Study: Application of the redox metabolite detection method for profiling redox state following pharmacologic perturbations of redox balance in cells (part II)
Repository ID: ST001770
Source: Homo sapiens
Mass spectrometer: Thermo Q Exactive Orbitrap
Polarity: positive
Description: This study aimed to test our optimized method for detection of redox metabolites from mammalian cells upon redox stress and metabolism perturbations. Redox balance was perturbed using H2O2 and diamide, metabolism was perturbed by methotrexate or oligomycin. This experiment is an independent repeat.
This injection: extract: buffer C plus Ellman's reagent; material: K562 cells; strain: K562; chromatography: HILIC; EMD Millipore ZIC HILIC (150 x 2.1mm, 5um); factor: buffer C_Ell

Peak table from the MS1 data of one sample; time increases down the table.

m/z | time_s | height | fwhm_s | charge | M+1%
426.990 | 727 | 5.2e4 | 11 | - | -
310.008 | 729 | 1.1e6 | 11 | - | -
292.982 | 729 | 6.3e5 | 11 | - | -
338.039 | 729 | 4.0e5 | 9 | - | -
528.942 | 729 | 3.7e5 | 24 | - | -
299.013 | 729 | 3.3e5 | 17 | - | -
142.938 | 729 | 2.9e5 | 15 | - | -
243.026 | 729 | 2.5e5 | 15 | - | -
176.995 | 729 | 2.3e5 | 11 | - | -
314.963 | 729 | 2.3e5 | 11 | - | -
127.039 | 729 | 1.7e5 | 17 | - | -
98.984 | 729 | 1.5e5 | 26 | - | -
137.983 | 729 | 1.3e5 | 11 | - | -
723.929 | 729 | 1.2e5 | 13 | - | -
218.974 | 729 | 1.0e5 | 13 | - | -
337.008 | 729 | 8.4e4 | 15 | - | -
213.015 | 729 | 8.2e4 | 17 | - | -
724.215 | 729 | 8.0e4 | 13 | - | -
445.035 | 729 | 7.0e4 | 28 | - | -
723.784 | 729 | 6.8e4 | 11 | - | -
257.932 | 729 | 6.5e4 | 9 | - | -
109.028 | 729 | 6.5e4 | 15 | - | -
225.071 | 729 | 6.4e4 | 17 | - | -
529.986 | 729 | 6.2e4 | 20 | - | -
475.167 | 729 | 6.0e4 | 13 | - | -
176.961 | 729 | 6.0e4 | 11 | - | -
208.982 | 729 | 5.9e4 | 9 | - | -
133.028 | 729 | 5.8e4 | 9 | - | -
195.088 | 729 | 5.4e4 | 20 | - | -
719.913 | 729 | 5.3e4 | 9 | - | -
434.334 | 729 | 5.2e4 | 22 | - | -
131.053 | 729 | 5.1e4 | 72 | - | -
762.819 | 729 | 5.1e4 | 9 | - | -
310.310 | 729 | 4.9e4 | 30 | - | -
208.045 | 729 | 4.9e4 | 13 | - | -
386.061 | 731 | 3.8e5 | 11 | - | -
264.071 | 731 | 2.1e5 | 11 | - | -
262.887 | 731 | 1.3e5 | 13 | - | -
225.016 | 731 | 1.3e5 | 15 | - | -
414.006 | 731 | 1.2e5 | 163 | - | -
207.005 | 731 | 1.1e5 | 13 | - | -
724.071 | 731 | 1.0e5 | 11 | - | -
157.013 | 731 | 1.0e5 | 11 | - | -
368.050 | 731 | 9.7e4 | 9 | - | -
844.415 | 731 | 9.2e4 | 9 | - | -
706.368 | 731 | 6.9e4 | 11 | - | -
277.199 | 734 | 6.0e5 | 523 | - | -
193.034 | 734 | 5.4e5 | 13 | - | -
139.002 | 734 | 3.6e5 | 13 | - | -
175.024 | 734 | 3.5e5 | 13 | - | -
147.029 | 734 | 3.3e5 | 13 | - | -
824.970 | 734 | 2.5e5 | 15 | - | -
129.018 | 734 | 2.1e5 | 13 | - | -
846.949 | 734 | 1.9e5 | 17 | - | -
152.056 | 734 | 1.6e5 | 15 | - | -
212.106 | 734 | 1.2e5 | 9 | - | -
340.019 | 734 | 1.1e5 | 22 | - | -
868.931 | 734 | 9.8e4 | 15 | - | -
378.959 | 734 | 8.4e4 | 13 | - | -
111.008 | 734 | 8.0e4 | 9 | - | -
400.970 | 734 | 7.3e4 | 22 | - | -
862.918 | 734 | 6.9e4 | 13 | - | -
282.221 | 734 | 5.5e4 | 57 | - | -
238.092 | 736 | 5.4e5 | 13 | - | -
256.030 | 736 | 2.5e5 | 17 | - | -
482.934 | 736 | 2.1e5 | 15 | - | -
340.062 | 736 | 1.7e5 | 15 | - | -
680.998 | 736 | 1.5e5 | 13 | - | -
364.202 | 736 | 1.3e5 | 17 | 1 | 37
320.061 | 736 | 8.0e4 | 13 | - | -
724.963 | 736 | 7.7e4 | 13 | - | -
384.077 | 736 | 7.5e4 | 11 | - | -
698.969 | 736 | 7.4e4 | 13 | - | -
297.056 | 738 | 1.4e5 | 17 | - | -
702.981 | 738 | 1.3e5 | 15 | - | -
230.990 | 738 | 9.0e4 | 17 | - | -
272.007 | 738 | 6.6e4 | 15 | - | -
464.081 | 740 | 4.5e5 | 13 | 1 | 17
823.986 | 740 | 1.3e5 | 15 | - | -
828.757 | 740 | 1.2e5 | 48 | - | -
845.967 | 740 | 1.1e5 | 13 | - | -
372.034 | 740 | 9.2e4 | 15 | - | -
505.960 | 742 | 4.7e5 | 20 | - | -
505.974 | 742 | 3.7e5 | 26 | - | -
606.084 | 742 | 2.5e5 | 17 | - | -
621.067 | 742 | 2.1e5 | 39 | - | -
257.153 | 742 | 7.3e4 | 20 | - | -
712.219 | 742 | 7.2e4 | 13 | - | -
172.097 | 742 | 5.6e4 | 22 | - | -
358.233 | 742 | 5.3e4 | 24 | - | -
546.987 | 742 | 5.3e4 | 13 | - | -
100.039 | 742 | 4.9e4 | 33 | - | -
603.938 | 744 | 7.0e4 | 28 | - | -
697.988 | 744 | 5.7e4 | 9 | - | -
123.117 | 744 | 4.9e4 | 72 | - | -
710.506 | 747 | 2.5e5 | 39 | - | -
527.957 | 747 | 1.1e5 | 37 | - | -
112.050 | 747 | 1.0e5 | 24 | - | -
404.025 | 747 | 9.2e4 | 26 | - | -
709.790 | 749 | 9.4e5 | 28 | - | -
621.443 | 749 | 5.9e5 | 44 | - | -
621.568 | 749 | 4.7e5 | 41 | - | -
616.080 | 749 | 1.5e5 | 15 | - | -
521.938 | 749 | 1.3e5 | 26 | - | -
617.823 | 749 | 8.2e4 | 9 | - | -
617.063 | 749 | 7.9e4 | 22 | - | -
517.057 | 749 | 6.7e4 | 13 | - | -
166.107 | 749 | 5.7e4 | 129 | - | -
250.188 | 749 | 5.3e4 | 43 | - | -
290.268 | 749 | 5.2e4 | 33 | - | -
219.195 | 749 | 5.2e4 | 17 | - | -
351.150 | 749 | 5.1e4 | 9 | - | -
221.149 | 749 | 4.9e4 | 17 | - | -
709.934 | 751 | 1.0e6 | 54 | - | -
710.220 | 751 | 8.2e5 | 50 | - | -
621.318 | 751 | 7.0e5 | 46 | - | -
621.192 | 751 | 6.2e5 | 28 | 2 | 55
710.363 | 751 | 4.8e5 | 28 | - | -
709.647 | 751 | 3.9e5 | 37 | 1 | 51
306.093 | 751 | 3.2e5 | 15 | 1 | 13
154.044 | 751 | 2.3e5 | 239 | - | -
185.128 | 751 | 2.1e5 | 20 | - | -
191.139 | 751 | 2.0e5 | 17 | - | -
621.819 | 751 | 1.9e5 | 35 | - | -
353.003 | 751 | 1.7e5 | 33 | - | -
495.075 | 751 | 1.6e5 | 17 | - | -
157.170 | 751 | 1.2e5 | 65 | - | -
139.123 | 751 | 8.0e4 | 74 | - | -
537.166 | 751 | 7.3e4 | 67 | - | -
828.923 | 751 | 6.0e4 | 11 | - | -
220.133 | 751 | 5.9e4 | 24 | - | -
90.091 | 751 | 5.6e4 | 63 | - | -
300.201 | 751 | 5.3e4 | 35 | - | -
638.064 | 751 | 4.8e4 | 9 | - | -
828.088 | 753 | 5.0e5 | 39 | - | -
344.184 | 753 | 3.0e5 | 15 | - | -
155.079 | 753 | 2.6e5 | 20 | - | -
328.074 | 753 | 9.9e4 | 15 | - | -
205.086 | 753 | 9.0e4 | 189 | - | -
706.225 | 753 | 8.3e4 | 9 | - | -
275.037 | 753 | 7.6e4 | 13 | - | -
184.181 | 753 | 5.4e4 | 43 | - | -
291.639 | 753 | 5.4e4 | 20 | - | -
70.065 | 755 | 2.5e5 | 22 | - | -
371.013 | 755 | 1.1e5 | 30 | - | -
177.061 | 755 | 7.6e4 | 15 | - | -
116.075 | 755 | 4.8e4 | 11 | - | -
193.143 | 755 | 4.8e4 | 28 | - | -
357.249 | 757 | 4.8e5 | 28 | 1 | 19
827.754 | 757 | 1.6e5 | 33 | - | -
212.091 | 757 | 1.1e5 | 11 | - | -
110.071 | 757 | 8.4e4 | 72 | - | -
392.995 | 757 | 6.2e4 | 33 | - | -
827.921 | 760 | 3.3e5 | 46 | 3 | 146
828.423 | 760 | 3.2e5 | 48 | - | -
236.998 | 760 | 1.9e5 | 43 | - | -
179.128 | 760 | 1.1e5 | 24 | - | -
165.088 | 760 | 9.0e4 | 57 | - | -
429.974 | 760 | 5.6e4 | 22 | - | -
424.101 | 762 | 8.7e5 | 13 | 1 | 19
446.083 | 762 | 1.3e5 | 13 | - | -
270.148 | 762 | 8.8e4 | 35 | - | -
384.966 | 764 | 2.7e5 | 41 | - | -
383.013 | 764 | 6.1e4 | 24 | - | -
189.134 | 766 | 4.6e5 | 26 | - | -
206.055 | 766 | 3.3e5 | 26 | - | -
406.948 | 766 | 9.9e4 | 35 | - | -
316.188 | 766 | 9.4e4 | 28 | - | -
220.925 | 766 | 8.1e4 | 17 | - | -
360.973 | 766 | 7.5e4 | 24 | - | -
198.943 | 766 | 4.9e4 | 13 | - | -
144.102 | 768 | 6.5e5 | 22 | 1 | 9
320.001 | 768 | 4.1e5 | 24 | - | -
442.958 | 768 | 2.9e5 | 17 | 1 | 17
278.974 | 768 | 2.6e5 | 24 | - | -
464.940 | 768 | 2.5e5 | 22 | - | -
477.968 | 768 | 2.4e5 | 17 | 1 | 23
376.951 | 768 | 2.2e5 | 22 | - | -
499.950 | 768 | 1.9e5 | 22 | - | -
296.985 | 768 | 1.6e5 | 24 | - | -
436.941 | 768 | 1.6e5 | 17 | - | -
181.990 | 768 | 1.6e5 | 26 | - | -
177.102 | 768 | 1.1e5 | 43 | - | -
259.938 | 768 | 1.0e5 | 17 | - | -
638.973 | 768 | 1.0e5 | 15 | - | -
176.961 | 768 | 1.0e5 | 22 | - | -
406.145 | 768 | 8.8e4 | 17 | - | -
483.973 | 768 | 8.4e4 | 20 | - | -
284.991 | 768 | 7.8e4 | 17 | - | -
454.952 | 768 | 7.7e4 | 15 | - | -
993.503 | 768 | 7.6e4 | 30 | - | -
440.267 | 768 | 6.7e4 | 26 | - | -
679.898 | 768 | 5.9e4 | 15 | - | -
353.935 | 768 | 5.4e4 | 20 | - | -
161.079 | 768 | 5.4e4 | 37 | - | -
413.078 | 768 | 4.9e4 | 20 | - | -
230.990 | 768 | 4.9e4 | 26 | - | -
142.948 | 770 | 5.3e5 | 57 | - | -
304.023 | 770 | 1.5e5 | 22 | 1 | 21
458.922 | 770 | 1.1e5 | 22 | - | -
